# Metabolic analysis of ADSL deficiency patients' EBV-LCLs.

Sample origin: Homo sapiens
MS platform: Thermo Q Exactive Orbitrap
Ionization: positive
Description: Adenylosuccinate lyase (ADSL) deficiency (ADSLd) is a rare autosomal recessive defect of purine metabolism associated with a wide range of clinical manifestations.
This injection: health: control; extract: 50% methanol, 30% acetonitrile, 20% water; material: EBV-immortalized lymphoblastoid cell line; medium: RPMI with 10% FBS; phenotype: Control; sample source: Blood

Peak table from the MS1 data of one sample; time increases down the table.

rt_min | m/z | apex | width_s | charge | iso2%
10.75 | 212.081 | 3.3e5 | 20 | - | -
10.75 | 428.037 | 3.3e5 | 11 | - | -
10.75 | 158.154 | 3.1e5 | 39 | - | -
10.75 | 85.028 | 3.1e5 | 10 | - | -
10.75 | 191.111 | 3.0e5 | 36 | - | -
10.75 | 73.790 | 1.7e5 | 11 | - | -
10.75 | 73.789 | 1.2e5 | 11 | - | -
10.78 | 190.071 | 6.5e5 | 11 | - | -
10.78 | 200.165 | 2.9e5 | 15 | - | -
10.78 | 94.065 | 2.6e5 | 5 | - | -
10.78 | 227.034 | 2.4e5 | 15 | - | -
10.78 | 105.042 | 2.4e5 | 20 | - | -
10.80 | 85.048 | 3.8e5 | 14 | - | -
10.80 | 329.149 | 2.5e5 | 9 | - | -
10.80 | 198.124 | 2.1e5 | 38 | - | -
10.82 | 170.042 | 5.4e5 | 11 | - | -
10.82 | 344.066 | 4.2e5 | 10 | - | -
10.82 | 339.078 | 3.4e5 | 16 | - | -
10.82 | 317.096 | 2.7e5 | 5 | - | -
10.82 | 855.739 | 2.3e5 | 9 | - | -
10.82 | 148.112 | 2.2e5 | 6 | - | -
10.82 | 138.055 | 2.1e5 | 18 | - | -
10.82 | 386.193 | 2.0e5 | 6 | - | -
10.82 | 226.038 | 1.9e5 | 10 | - | -
10.82 | 205.108 | 1.9e5 | 9 | - | -
10.82 | 205.118 | 1.8e5 | 9 | - | -
10.82 | 168.069 | 1.6e5 | 10 | - | -
10.84 | 238.045 | 8.5e5 | 10 | - | -
10.84 | 112.051 | 4.7e5 | 11 | - | -
10.84 | 427.151 | 4.0e5 | 9 | - | -
10.84 | 361.059 | 3.8e5 | 11 | - | -
10.84 | 423.183 | 3.1e5 | 18 | - | -
10.84 | 203.114 | 2.4e5 | 6 | - | -
10.84 | 560.161 | 2.2e5 | 13 | - | -
10.84 | 252.997 | 2.1e5 | 19 | - | -
10.84 | 228.123 | 1.7e5 | 11 | - | -
10.84 | 333.564 | 1.5e5 | 9 | - | -
10.84 | 249.108 | 1.5e5 | 10 | - | -
10.84 | 268.060 | 1.4e5 | 14 | - | -
10.84 | 215.103 | 1.1e5 | 11 | - | -
10.86 | 212.085 | 8.7e5 | 15 | - | -
10.86 | 252.144 | 5.8e5 | 54 | - | -
10.86 | 198.053 | 3.0e5 | 8 | - | -
10.86 | 176.092 | 2.2e5 | 16 | - | -
10.86 | 137.065 | 1.9e5 | 13 | - | -
10.86 | 332.999 | 1.9e5 | 36 | - | -
10.86 | 401.195 | 1.9e5 | 4 | - | -
10.86 | 358.164 | 1.8e5 | 9 | - | -
10.86 | 218.102 | 1.4e5 | 9 | - | -
10.86 | 543.072 | 1.4e5 | 6 | - | -
10.86 | 175.108 | 1.4e5 | 8 | - | -
10.86 | 151.032 | 1.3e5 | 13 | - | -
10.86 | 295.166 | 1.2e5 | 6 | - | -
10.86 | 203.103 | 1.2e5 | 11 | - | -
10.86 | 365.105 | 9.8e4 | 19 | - | -
10.86 | 256.175 | 9.1e4 | 13 | - | -
10.86 | 182.081 | 9.0e4 | 10 | - | -
10.88 | 244.166 | 5.0e5 | 15 | - | -
10.88 | 160.097 | 4.2e5 | 20 | - | -
10.88 | 449.133 | 2.8e5 | 6 | - | -
10.88 | 120.066 | 2.5e5 | 14 | - | -
10.88 | 100.112 | 2.1e5 | 15 | - | -
10.88 | 382.201 | 2.1e5 | 15 | - | -
10.88 | 204.087 | 2.0e5 | 14 | - | -
10.88 | 173.092 | 1.8e5 | 13 | - | -
10.88 | 207.159 | 1.7e5 | 9 | - | -
10.88 | 468.389 | 1.6e5 | 18 | - | -
10.88 | 198.112 | 1.4e5 | 13 | - | -
10.88 | 225.123 | 1.2e5 | 10 | - | -
10.88 | 208.108 | 1.2e5 | 10 | - | -
10.88 | 236.113 | 1.1e5 | 10 | - | -
10.88 | 237.170 | 1.1e5 | 9 | - | -
10.88 | 154.086 | 1.0e5 | 10 | - | -
10.88 | 167.107 | 1.0e5 | 13 | - | -
10.88 | 399.144 | 9.8e4 | 8 | - | -
10.88 | 158.173 | 9.8e4 | 6 | - | -
10.88 | 217.118 | 9.4e4 | 9 | - | -
10.88 | 161.092 | 9.4e4 | 10 | - | -
10.90 | 272.172 | 5.7e5 | 11 | - | -
10.90 | 275.103 | 4.9e5 | 13 | - | -
10.90 | 212.107 | 4.2e5 | 8 | - | -
10.90 | 205.144 | 2.5e5 | 39 | - | -
10.90 | 214.006 | 2.4e5 | 8 | - | -
10.90 | 260.027 | 2.0e5 | 8 | - | -
10.90 | 374.037 | 2.0e5 | 20 | - | -
10.90 | 316.162 | 1.7e5 | 10 | - | -
10.90 | 139.050 | 1.6e5 | 9 | - | -
10.90 | 166.086 | 1.3e5 | 18 | - | -
10.90 | 156.102 | 1.2e5 | 11 | - | -
10.90 | 408.368 | 1.1e5 | 11 | - | -
10.90 | 160.181 | 1.0e5 | 8 | - | -
10.90 | 105.954 | 1.0e5 | 15 | - | -
10.90 | 112.076 | 9.9e4 | 11 | - | -
10.92 | 445.165 | 9.8e5 | 9 | 1 | -
10.92 | 146.165 | 2.4e5 | 11 | - | -
10.92 | 405.199 | 2.2e5 | 10 | - | -
10.92 | 332.185 | 2.2e5 | 16 | - | -
10.92 | 276.196 | 1.9e5 | 10 | - | -
10.92 | 146.081 | 1.8e5 | 15 | - | -
10.92 | 172.097 | 1.8e5 | 39 | - | -
10.92 | 106.086 | 1.7e5 | 9 | - | -
10.92 | 170.081 | 1.4e5 | 10 | - | -
10.92 | 656.252 | 1.4e5 | 5 | - | -
10.92 | 170.129 | 1.2e5 | 10 | - | -
10.92 | 320.243 | 1.2e5 | 11 | - | -
10.92 | 142.123 | 1.2e5 | 10 | - | -
10.92 | 152.071 | 1.1e5 | 14 | - | -
10.92 | 89.071 | 1.0e5 | 15 | - | -
10.92 | 610.183 | 1.0e5 | 11 | - | -
10.92 | 244.118 | 1.0e5 | 14 | - | -
10.92 | 240.171 | 9.8e4 | 9 | - | -
10.92 | 172.133 | 9.3e4 | 11 | - | -
10.92 | 177.055 | 9.1e4 | 9 | - | -
10.92 | 208.128 | 8.6e4 | 11 | - | -
10.94 | 122.081 | 5.7e5 | 39 | - | -
10.94 | 128.954 | 4.4e5 | 8 | - | -
10.94 | 261.121 | 3.7e5 | 11 | - | -
10.94 | 202.180 | 2.3e5 | 14 | - | -
10.94 | 346.032 | 2.3e5 | 16 | - | -
10.94 | 158.081 | 1.9e5 | 11 | - | -
10.94 | 249.134 | 1.9e5 | 9 | - | -
10.94 | 135.102 | 1.8e5 | 16 | - | -
10.94 | 188.092 | 1.8e5 | 11 | - | -
10.94 | 193.095 | 1.6e5 | 5 | - | -
10.94 | 347.044 | 1.6e5 | 5 | - | -
10.94 | 298.097 | 1.4e5 | 21 | - | -
10.94 | 174.087 | 1.4e5 | 10 | - | -
10.94 | 354.285 | 1.4e5 | 14 | - | -
10.94 | 380.337 | 1.3e5 | 14 | - | -
10.94 | 204.123 | 1.3e5 | 8 | - | -
10.94 | 131.082 | 1.2e5 | 11 | - | -
10.94 | 111.044 | 1.2e5 | 11 | - | -
10.94 | 180.159 | 1.1e5 | 11 | - | -
10.94 | 156.138 | 1.1e5 | 10 | - | -
10.94 | 216.123 | 1.1e5 | 5 | - | -
10.94 | 170.118 | 1.1e5 | 13 | - | -
10.94 | 131.118 | 1.1e5 | 11 | - | -
10.94 | 246.133 | 1.0e5 | 11 | - | -
10.94 | 103.087 | 9.7e4 | 8 | - | -
10.94 | 273.167 | 9.2e4 | 11 | - | -
10.94 | 158.097 | 9.0e4 | 11 | - | -
10.94 | 222.170 | 9.0e4 | 13 | - | -
10.94 | 155.082 | 8.8e4 | 11 | - | -
10.94 | 169.097 | 8.5e4 | 6 | - | -
10.96 | 149.023 | 3.5e5 | 13 | - | -
10.96 | 637.135 | 2.2e5 | 11 | - | -
10.96 | 195.032 | 2.2e5 | 8 | - | -
10.96 | 199.991 | 2.1e5 | 5 | - | -
10.96 | 333.177 | 2.0e5 | 5 | - | -
10.96 | 257.149 | 1.8e5 | 18 | - | -
10.96 | 332.005 | 1.4e5 | 16 | - | -
10.96 | 288.225 | 1.3e5 | 11 | - | -
10.96 | 213.123 | 1.2e5 | 10 | - | -
10.96 | 162.984 | 1.2e5 | 9 | - | -
10.96 | 141.066 | 1.1e5 | 13 | - | -
10.96 | 199.108 | 1.1e5 | 10 | - | -
10.96 | 215.125 | 1.0e5 | 6 | - | -
10.96 | 144.102 | 9.5e4 | 14 | - | -
10.96 | 174.992 | 8.8e4 | 10 | - | -
10.98 | 344.035 | 2.9e5 | 11 | - | -
10.98 | 145.134 | 2.5e5 | 25 | - | -
10.98 | 146.093 | 1.7e5 | 14 | - | -
10.98 | 202.107 | 1.7e5 | 14 | - | -
10.98 | 144.066 | 1.6e5 | 14 | - | -
10.98 | 185.092 | 1.3e5 | 10 | - | -
10.98 | 476.306 | 1.3e5 | 10 | - | -
10.98 | 186.113 | 1.3e5 | 9 | - | -
10.98 | 333.168 | 1.2e5 | 10 | - | -
10.98 | 168.066 | 1.1e5 | 8 | - | -
10.98 | 183.102 | 1.1e5 | 9 | - | -
11.01 | 333.028 | 4.7e5 | 6 | - | -
11.01 | 270.148 | 4.1e5 | 20 | - | -
11.01 | 190.127 | 3.4e5 | 21 | - | -
11.01 | 74.024 | 2.3e5 | 10 | - | -
11.01 | 117.074 | 1.9e5 | 10 | - | -
11.01 | 113.071 | 1.5e5 | 10 | - | -
11.01 | 271.166 | 1.5e5 | 11 | - | -
11.01 | 219.097 | 1.3e5 | 8 | - | -
11.03 | 198.085 | 4.0e5 | 8 | - | -
11.03 | 157.061 | 3.4e5 | 9 | - | -
11.03 | 167.082 | 2.2e5 | 14 | - | -
11.03 | 536.165 | 1.9e5 | 31 | - | -
11.05 | 162.076 | 5.7e5 | 14 | - | -
11.05 | 473.138 | 5.3e5 | 8 | - | -
11.05 | 175.071 | 5.0e5 | 6 | - | -
11.05 | 195.123 | 4.9e5 | 28 | - | -
11.05 | 340.028 | 3.7e5 | 20 | - | -
11.05 | 399.074 | 3.5e5 | 6 | - | -
11.05 | 513.139 | 1.4e5 | 5 | - | -
11.07 | 98.984 | 1.1e6 | 6 | - | -
11.07 | 377.150 | 8.0e5 | 11 | - | -
11.07 | 116.034 | 7.7e5 | 8 | - | -
11.07 | 225.135 | 2.7e5 | 20 | - | -
11.09 | 361.075 | 7.6e5 | 10 | - | -
11.09 | 99.055 | 4.2e5 | 25 | - | -
11.09 | 339.093 | 3.9e5 | 6 | - | -
11.11 | 88.076 | 1.1e6 | 41 | - | -
11.11 | 166.026 | 9.0e5 | 13 | - | -
11.11 | 86.095 | 4.2e5 | 11 | - | -
11.11 | 491.157 | 3.5e5 | 13 | - | -
